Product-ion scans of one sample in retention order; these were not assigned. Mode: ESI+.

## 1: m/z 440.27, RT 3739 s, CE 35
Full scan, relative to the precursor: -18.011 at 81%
{166.918|183 / 171.169|269 / 208.812|141 / 221.186|175 / 255.174|229 / 269.015|216 / 277.296|252 / 284.146|136 / 309.095|173 / 347.206|193 / 350.263|215 / 353.274|148 / 375.385|193 / 378.401|122 / 387.304|374 / 391.391|194 / 404.261|214 / 409.168|127 / 418.971|134 / 422.276|999 / 423.343|370 / 425.808|157}

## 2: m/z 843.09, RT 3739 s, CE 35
{561.659|361 / 758.056|708 / 778.218|669 / 788.682|483 / 796.905|493 / 806.375|161 / 824.260|999}

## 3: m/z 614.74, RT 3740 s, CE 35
{397.204|252 / 477.160|726 / 483.667|395 / 502.246|668 / 527.531|927 / 555.323|873 / 584.663|735 / 596.096|999 / 596.743|627}

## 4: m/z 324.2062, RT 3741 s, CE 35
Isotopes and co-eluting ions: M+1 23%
{268.166|999}

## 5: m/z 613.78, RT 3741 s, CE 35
{207.215|252 / 255.956|294 / 291.359|50 / 295.259|217 / 327.151|62 / 347.963|153 / 367.266|154 / 376.118|85 / 396.405|79 / 432.948|211 / 445.376|79 / 513.394|192 / 525.375|901 / 553.506|239 / 558.500|256 / 595.055|999 / 595.791|109 / 609.479|223}

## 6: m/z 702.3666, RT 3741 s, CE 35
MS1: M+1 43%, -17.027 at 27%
{204.872|228 / 283.156|306 / 319.203|811 / 338.301|514 / 398.982|125 / 457.375|605 / 467.405|548 / 481.772|140 / 502.257|413 / 505.196|442 / 523.192|972 / 623.707|661 / 655.942|457 / 657.121|999 / 658.671|951 / 663.953|309 / 687.140|726}

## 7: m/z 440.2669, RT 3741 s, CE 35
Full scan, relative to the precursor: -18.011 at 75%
{138.817|218 / 142.997|115 / 175.006|100 / 188.977|258 / 223.192|232 / 234.150|337 / 264.966|373 / 267.128|230 / 271.131|242 / 298.700|193 / 349.968|381 / 355.153|281 / 380.197|107 / 387.131|179 / 394.240|401 / 399.070|268 / 404.893|447 / 407.038|254 / 409.246|300 / 421.750|534 / 422.498|999 / 425.250|548}

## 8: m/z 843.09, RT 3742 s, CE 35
{271.007|629 / 285.995|319 / 434.369|103 / 710.896|999 / 714.369|135 / 734.239|447 / 783.433|112 / 806.517|85 / 825.599|882}

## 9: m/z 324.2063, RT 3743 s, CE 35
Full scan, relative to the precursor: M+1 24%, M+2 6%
{212.170|34 / 268.168|999}

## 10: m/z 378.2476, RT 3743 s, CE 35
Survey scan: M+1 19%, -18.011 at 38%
{125.130|178 / 136.868|138 / 151.023|175 / 173.077|88 / 179.163|73 / 181.129|82 / 201.231|76 / 206.936|171 / 239.069|89 / 279.092|138 / 281.211|130 / 284.003|86 / 288.185|225 / 303.877|69 / 311.001|109 / 318.363|75 / 341.956|128 / 343.043|430 / 347.318|120 / 359.650|72 / 360.305|999 / 361.165|257}

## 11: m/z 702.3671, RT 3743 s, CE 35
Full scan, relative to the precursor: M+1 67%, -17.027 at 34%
{204.791|118 / 285.327|181 / 315.378|146 / 319.195|646 / 366.341|460 / 463.370|358 / 505.211|479 / 516.836|391 / 523.255|255 / 589.994|327 / 600.528|264 / 612.097|274 / 615.844|330 / 630.297|315 / 653.959|397 / 659.317|210 / 665.516|212 / 666.934|236 / 672.350|999 / 683.927|146 / 684.718|137 / 685.339|90}

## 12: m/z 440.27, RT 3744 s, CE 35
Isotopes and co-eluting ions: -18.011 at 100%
{159.012|135 / 211.113|118 / 213.245|166 / 230.950|268 / 238.055|150 / 239.296|210 / 277.342|160 / 282.144|163 / 286.966|330 / 350.022|137 / 353.330|189 / 369.096|280 / 387.132|122 / 391.151|215 / 394.043|295 / 398.077|140 / 404.000|264 / 404.898|474 / 413.231|129 / 421.321|474 / 422.253|999 / 423.174|189}

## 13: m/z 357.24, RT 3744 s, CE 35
{245.244|38 / 263.263|26 / 315.948|49 / 321.216|47 / 339.265|999}

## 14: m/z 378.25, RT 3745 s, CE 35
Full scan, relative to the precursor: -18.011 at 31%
{111.004|321 / 115.095|189 / 123.022|158 / 136.879|137 / 140.837|189 / 146.935|157 / 155.170|173 / 165.001|120 / 189.057|160 / 203.231|183 / 211.124|173 / 278.111|138 / 288.995|437 / 292.822|219 / 306.137|189 / 315.044|124 / 336.306|222 / 337.183|160 / 342.880|635 / 360.167|999 / 361.048|845 / 367.329|253}

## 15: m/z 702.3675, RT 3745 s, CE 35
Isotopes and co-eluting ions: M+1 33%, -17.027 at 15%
{204.829|171 / 252.863|257 / 280.080|80 / 319.340|658 / 331.009|64 / 445.096|52 / 486.673|151 / 505.255|416 / 594.383|291 / 607.058|107 / 610.109|120 / 667.222|336 / 674.034|41 / 683.743|999 / 684.582|429 / 690.569|356}

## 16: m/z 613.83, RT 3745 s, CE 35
{254.153|342 / 269.149|999 / 271.221|242 / 297.255|135 / 523.279|255 / 567.307|172 / 569.205|72}

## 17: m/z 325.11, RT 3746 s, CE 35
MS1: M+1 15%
{212.091|20 / 268.124|999 / 269.162|273 / 288.970|35 / 307.077|64}

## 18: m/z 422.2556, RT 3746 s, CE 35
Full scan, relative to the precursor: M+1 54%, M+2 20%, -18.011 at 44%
{152.980|152 / 184.864|173 / 191.139|136 / 215.028|97 / 225.114|169 / 256.926|200 / 279.106|387 / 297.101|88 / 321.200|159 / 332.283|165 / 333.378|103 / 351.376|337 / 355.287|999 / 358.945|107 / 368.371|365 / 369.206|385 / 373.450|289 / 377.060|155 / 381.164|157 / 387.245|206 / 404.330|807 / 405.356|92}

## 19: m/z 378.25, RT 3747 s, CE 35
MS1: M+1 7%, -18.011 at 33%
{112.967|62 / 136.930|193 / 148.854|51 / 155.035|92 / 156.206|202 / 183.159|377 / 188.994|328 / 204.912|57 / 207.200|149 / 209.151|92 / 211.249|730 / 231.252|168 / 270.926|323 / 288.954|68 / 307.018|114 / 313.305|253 / 314.903|450 / 342.135|104 / 343.107|126 / 360.259|999 / 361.073|667}

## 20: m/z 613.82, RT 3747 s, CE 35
{246.154|999 / 307.168|239 / 323.345|242 / 339.388|316 / 343.250|559 / 365.084|662 / 367.243|421 / 399.444|611 / 410.290|340 / 431.111|351 / 443.106|698 / 451.143|414 / 481.440|324 / 531.893|359 / 538.510|311 / 553.098|323 / 555.441|446 / 567.461|334 / 570.649|293 / 577.477|747 / 594.940|337 / 595.559|804}

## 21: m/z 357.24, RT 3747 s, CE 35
{121.133|27 / 167.146|21 / 205.106|32 / 267.281|78 / 288.099|24 / 290.131|36 / 311.321|57 / 321.134|85 / 325.240|33 / 326.133|38 / 339.243|999 / 340.270|23}

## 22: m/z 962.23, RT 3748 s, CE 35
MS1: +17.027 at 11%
{313.806|222 / 709.957|315 / 717.559|127 / 733.536|150 / 853.352|273 / 932.577|999}

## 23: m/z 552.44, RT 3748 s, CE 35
{308.963|999 / 372.954|93 / 373.803|187 / 375.348|278 / 425.796|276 / 457.139|333 / 476.944|302 / 482.517|244 / 491.270|155 / 505.873|134 / 517.185|204 / 534.146|551}

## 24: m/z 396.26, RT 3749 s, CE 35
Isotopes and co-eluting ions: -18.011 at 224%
{118.915|59 / 141.089|85 / 172.909|197 / 194.832|139 / 211.111|63 / 253.183|161 / 270.122|42 / 275.909|38 / 293.162|146 / 295.275|96 / 306.134|65 / 323.862|84 / 329.359|85 / 336.378|31 / 338.279|95 / 343.136|80 / 347.314|53 / 378.214|999 / 379.234|158}

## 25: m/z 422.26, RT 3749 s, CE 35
{163.195|81 / 175.029|241 / 183.139|184 / 239.228|370 / 242.778|246 / 257.213|285 / 265.216|265 / 281.221|343 / 297.193|257 / 300.816|96 / 331.279|145 / 332.386|94 / 337.043|234 / 341.179|194 / 355.198|478 / 369.177|581 / 373.314|594 / 374.175|89 / 387.274|999 / 391.065|264 / 404.351|764 / 405.127|399}

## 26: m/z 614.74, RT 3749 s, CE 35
{205.088|107 / 231.100|88 / 338.986|420 / 396.275|384 / 421.157|383 / 426.238|233 / 436.142|142 / 465.301|280 / 468.418|383 / 510.260|999 / 518.299|326 / 523.856|197 / 540.410|219 / 565.351|154 / 568.049|135 / 570.555|89 / 571.661|303 / 579.156|377 / 592.775|346 / 594.575|601 / 596.114|722 / 614.744|154}

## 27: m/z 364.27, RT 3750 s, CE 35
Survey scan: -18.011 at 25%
{112.943|307 / 114.915|68 / 122.942|67 / 139.133|92 / 140.996|123 / 182.906|64 / 202.957|219 / 246.971|73 / 264.036|67 / 273.966|81 / 274.820|213 / 305.156|329 / 314.880|122 / 317.253|97 / 319.352|62 / 328.386|132 / 329.064|95 / 333.249|98 / 336.162|115 / 346.273|999 / 347.133|455 / 355.375|67}

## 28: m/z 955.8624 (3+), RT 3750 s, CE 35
{916.643|548 / 1317.813|407 / 1835.028|190 / 1841.668|841 / 1847.654|731 / 1882.599|372 / 1886.222|341 / 1890.122|643 / 1922.266|154 / 1933.893|374 / 1938.270|183 / 1963.302|633 / 1964.737|263 / 1977.099|186 / 1979.024|184 / 1983.117|999 / 1988.635|240 / 1991.604|920 / 1992.674|916 / 1993.327|419 / 1995.407|652 / 1998.938|209}

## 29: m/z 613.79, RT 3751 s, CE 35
{336.337|197 / 352.934|164 / 354.689|167 / 409.057|231 / 414.938|255 / 432.883|268 / 451.270|156 / 455.399|183 / 481.547|211 / 495.341|155 / 515.296|215 / 547.520|179 / 552.120|449 / 555.400|407 / 567.763|195 / 568.758|717 / 578.721|181 / 583.164|159 / 595.010|999 / 595.891|366 / 596.575|638 / 597.529|294}

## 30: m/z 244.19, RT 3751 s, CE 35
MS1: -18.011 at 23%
{226.138|999}

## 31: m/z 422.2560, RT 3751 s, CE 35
{140.958|57 / 196.957|89 / 227.253|118 / 232.915|102 / 255.122|117 / 261.238|62 / 278.995|121 / 283.319|56 / 285.232|84 / 337.334|191 / 339.410|90 / 342.031|83 / 355.079|294 / 358.922|154 / 368.712|114 / 373.100|76 / 377.003|63 / 387.344|103 / 391.280|169 / 394.910|62 / 404.129|999 / 405.181|235}

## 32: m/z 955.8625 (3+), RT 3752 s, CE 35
{1822.912|163 / 1835.770|46 / 1839.145|51 / 1843.286|198 / 1848.845|81 / 1871.922|281 / 1894.069|44 / 1914.058|169 / 1920.212|329 / 1931.149|93 / 1937.678|37 / 1955.938|165 / 1957.530|36 / 1958.724|37 / 1960.728|150 / 1964.597|300 / 1969.565|999 / 1972.852|111 / 1977.627|62 / 1993.261|99 / 1995.561|42 / 1998.102|214}

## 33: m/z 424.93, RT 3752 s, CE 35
{169.047|89 / 233.181|119 / 256.914|110 / 285.192|103 / 311.072|220 / 313.228|232 / 323.109|157 / 325.043|87 / 334.136|170 / 335.254|289 / 336.261|243 / 340.850|81 / 351.356|100 / 353.170|231 / 357.223|132 / 360.345|245 / 362.062|215 / 363.227|209 / 378.444|95 / 406.361|266 / 407.260|999 / 407.910|232}

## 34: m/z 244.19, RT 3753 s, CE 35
{226.095|999}

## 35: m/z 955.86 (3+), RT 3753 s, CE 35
{1813.435|132 / 1886.238|135 / 1898.524|187 / 1899.457|146 / 1927.204|327 / 1935.732|503 / 1952.071|143 / 1953.141|362 / 1959.521|425 / 1964.139|196 / 1968.843|135 / 1978.025|197 / 1979.983|907 / 1983.185|215 / 1984.187|182 / 1988.525|209 / 1991.113|128 / 1992.981|322 / 1995.100|427 / 1996.301|203 / 1998.541|999 / 1999.786|147}

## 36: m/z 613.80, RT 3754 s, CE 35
{287.066|209 / 355.043|334 / 397.036|590 / 453.081|577 / 455.137|329 / 466.879|297 / 468.269|638 / 473.286|324 / 479.209|637 / 483.126|236 / 484.201|259 / 485.416|145 / 501.033|999 / 523.501|616 / 541.743|356 / 551.174|334 / 568.135|280 / 570.732|502 / 573.308|167 / 577.197|496 / 595.604|965 / 596.304|149}

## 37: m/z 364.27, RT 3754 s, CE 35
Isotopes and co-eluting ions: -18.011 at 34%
{129.028|55 / 143.010|67 / 171.012|132 / 181.090|65 / 184.183|52 / 194.976|78 / 200.917|101 / 203.086|176 / 261.144|112 / 265.252|60 / 276.964|67 / 291.035|64 / 295.089|47 / 297.111|125 / 305.237|646 / 315.098|281 / 316.151|94 / 328.861|380 / 333.235|175 / 334.973|75 / 346.177|999 / 347.055|611}

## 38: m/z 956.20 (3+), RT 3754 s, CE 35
{916.823|101 / 1868.570|116 / 1877.749|176 / 1893.461|62 / 1894.564|107 / 1904.772|194 / 1926.114|105 / 1933.469|131 / 1938.346|83 / 1947.405|267 / 1952.012|999 / 1957.037|364 / 1962.968|154 / 1965.573|66 / 1967.406|496 / 1969.480|107 / 1975.977|65 / 1980.660|232 / 1983.473|146 / 1988.424|98 / 1994.813|89 / 1998.977|114}

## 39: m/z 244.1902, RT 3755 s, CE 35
{226.165|999}

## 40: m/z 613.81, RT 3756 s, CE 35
{288.901|131 / 340.149|96 / 391.436|295 / 403.869|104 / 429.194|215 / 455.320|82 / 458.112|70 / 501.157|292 / 505.486|113 / 516.917|155 / 556.771|265 / 560.354|167 / 566.924|104 / 567.973|82 / 569.910|229 / 574.112|65 / 577.181|383 / 578.083|102 / 579.284|96 / 582.379|90 / 595.210|593 / 596.074|999}

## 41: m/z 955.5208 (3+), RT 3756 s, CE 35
{1317.568|102 / 1877.404|79 / 1902.998|94 / 1909.671|102 / 1911.018|114 / 1928.484|800 / 1935.570|108 / 1943.880|77 / 1955.216|186 / 1963.778|447 / 1967.299|162 / 1974.616|85 / 1977.201|98 / 1978.529|91 / 1981.488|144 / 1983.390|410 / 1985.093|601 / 1985.806|190 / 1987.611|102 / 1991.628|93 / 1992.642|999 / 1997.722|322}

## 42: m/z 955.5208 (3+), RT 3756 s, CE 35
{731.169|169 / 916.651|504 / 1317.797|358 / 1849.492|246 / 1889.788|999 / 1898.735|168 / 1917.200|433 / 1952.094|594 / 1958.879|166 / 1962.568|536 / 1963.281|208 / 1964.572|174 / 1970.320|262 / 1973.611|220 / 1978.491|543 / 1980.901|195 / 1982.504|819 / 1983.272|612 / 1989.364|353 / 1994.611|178 / 1998.269|235 / 1999.776|193}

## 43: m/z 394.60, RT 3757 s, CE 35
{159.012|38 / 177.154|41 / 226.997|29 / 253.077|33 / 267.220|42 / 284.755|82 / 293.259|50 / 303.074|30 / 306.381|28 / 308.201|25 / 309.152|51 / 326.891|21 / 329.202|31 / 333.787|33 / 335.337|114 / 341.208|34 / 345.174|54 / 353.339|34 / 359.392|67 / 363.256|64 / 377.258|999 / 378.898|68}

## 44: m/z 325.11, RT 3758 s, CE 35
{212.179|25 / 268.129|999 / 269.231|292 / 289.026|36 / 307.176|73}

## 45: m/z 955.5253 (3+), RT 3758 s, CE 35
{1731.499|32 / 1831.406|65 / 1883.177|34 / 1895.455|33 / 1913.782|74 / 1939.551|45 / 1942.234|46 / 1943.094|92 / 1945.857|318 / 1950.777|36 / 1955.644|245 / 1970.937|43 / 1973.512|151 / 1977.084|98 / 1980.224|53 / 1983.920|66 / 1984.675|634 / 1986.126|243 / 1995.077|44 / 1996.106|999 / 1997.326|77 / 1998.280|208}

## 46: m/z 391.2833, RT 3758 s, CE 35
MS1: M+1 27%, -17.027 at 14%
{136.850|161 / 149.055|999 / 149.979|349 / 159.087|142 / 161.077|324 / 167.008|267 / 168.952|500 / 170.825|278 / 191.107|131 / 194.929|158 / 197.144|160 / 216.147|182 / 221.033|115 / 225.031|119 / 279.898|713 / 322.354|280 / 325.349|241 / 329.034|227 / 332.198|160 / 357.084|330 / 365.076|239 / 374.374|501}

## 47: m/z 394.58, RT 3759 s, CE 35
{172.120|32 / 191.096|40 / 231.084|70 / 271.331|35 / 301.078|136 / 327.137|50 / 329.049|124 / 334.196|94 / 335.373|356 / 337.144|133 / 341.170|66 / 348.355|75 / 358.410|156 / 363.187|123 / 376.179|687 / 377.290|999 / 377.926|27}

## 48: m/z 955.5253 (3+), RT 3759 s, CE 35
{916.761|65 / 1809.224|62 / 1897.417|57 / 1905.729|61 / 1928.173|193 / 1928.997|551 / 1947.281|59 / 1949.468|60 / 1960.922|447 / 1964.552|70 / 1976.915|317 / 1979.814|999 / 1985.190|154 / 1986.005|108 / 1986.724|452 / 1988.691|71 / 1989.724|114 / 1992.119|475 / 1994.147|517 / 1994.892|123 / 1995.659|103 / 1998.108|148}

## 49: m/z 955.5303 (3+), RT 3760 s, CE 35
{899.625|54 / 911.795|82 / 916.877|56 / 1318.227|61 / 1888.555|210 / 1893.978|173 / 1915.552|290 / 1925.507|57 / 1943.885|142 / 1948.009|58 / 1956.187|62 / 1957.048|361 / 1957.961|49 / 1969.627|123 / 1980.656|47 / 1981.743|140 / 1986.645|61 / 1990.117|198 / 1991.342|86 / 1992.360|143 / 1995.763|999 / 1999.707|48}

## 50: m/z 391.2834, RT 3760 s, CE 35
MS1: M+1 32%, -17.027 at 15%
{119.079|135 / 137.009|905 / 148.945|923 / 149.855|446 / 167.818|560 / 168.889|156 / 190.000|153 / 202.937|414 / 206.966|520 / 249.041|241 / 269.264|116 / 288.119|165 / 289.010|139 / 320.261|133 / 325.290|264 / 343.169|102 / 357.018|999}

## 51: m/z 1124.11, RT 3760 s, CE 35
{677.135|223 / 767.942|400 / 881.620|999}

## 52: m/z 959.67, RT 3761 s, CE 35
{324.606|482 / 359.914|390 / 754.448|999}

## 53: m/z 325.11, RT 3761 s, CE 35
{212.090|36 / 268.161|999 / 269.164|364 / 289.034|26 / 307.217|60}

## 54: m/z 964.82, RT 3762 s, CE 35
{390.988|127 / 465.485|141 / 730.588|230 / 772.688|269 / 810.509|172 / 898.284|604 / 899.023|290 / 919.480|342 / 925.453|228 / 935.239|582 / 937.835|545 / 949.366|999}

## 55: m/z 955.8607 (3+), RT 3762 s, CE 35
{1759.759|45 / 1871.724|24 / 1879.154|63 / 1887.157|42 / 1897.359|74 / 1901.993|30 / 1928.386|70 / 1932.099|162 / 1935.157|33 / 1948.021|92 / 1949.919|29 / 1950.886|22 / 1962.004|114 / 1962.689|33 / 1963.828|44 / 1969.488|38 / 1980.296|22 / 1984.666|546 / 1986.121|999 / 1991.571|66 / 1992.587|28 / 1993.728|42}

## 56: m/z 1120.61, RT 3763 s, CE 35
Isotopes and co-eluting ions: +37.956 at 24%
{327.988|999 / 1033.451|711}

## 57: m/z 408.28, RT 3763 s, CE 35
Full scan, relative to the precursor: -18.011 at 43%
{131.064|252 / 199.069|143 / 243.183|182 / 248.216|218 / 279.148|112 / 280.228|84 / 286.828|176 / 319.231|256 / 323.041|489 / 336.986|203 / 341.203|368 / 350.234|338 / 354.718|292 / 359.111|129 / 369.255|279 / 391.270|999}

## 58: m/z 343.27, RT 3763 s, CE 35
{297.270|26 / 302.221|22 / 307.354|49 / 325.222|999}

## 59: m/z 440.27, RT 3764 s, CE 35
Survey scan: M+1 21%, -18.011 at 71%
{179.042|475 / 183.135|141 / 185.124|126 / 234.972|80 / 243.204|155 / 264.869|73 / 300.972|333 / 312.164|270 / 340.386|254 / 373.252|522 / 380.731|465 / 387.119|109 / 404.917|321 / 408.241|116 / 409.202|87 / 422.110|999 / 423.258|298}

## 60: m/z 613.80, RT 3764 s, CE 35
{281.139|304 / 337.201|154 / 341.377|180 / 401.426|276 / 413.238|289 / 426.075|289 / 434.739|160 / 465.312|217 / 481.411|427 / 487.264|227 / 523.140|306 / 532.230|526 / 548.395|506 / 552.764|157 / 556.439|321 / 557.052|198 / 565.108|333 / 571.354|424 / 578.426|265 / 582.118|222 / 596.524|999 / 604.462|168}

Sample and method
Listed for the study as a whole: food metagenome, blank sample
Instrument: LTQ-FT (Thermo Fisher Scientific)
This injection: organism: food metagenome; food: Lactic acid bacteria beverages
Project: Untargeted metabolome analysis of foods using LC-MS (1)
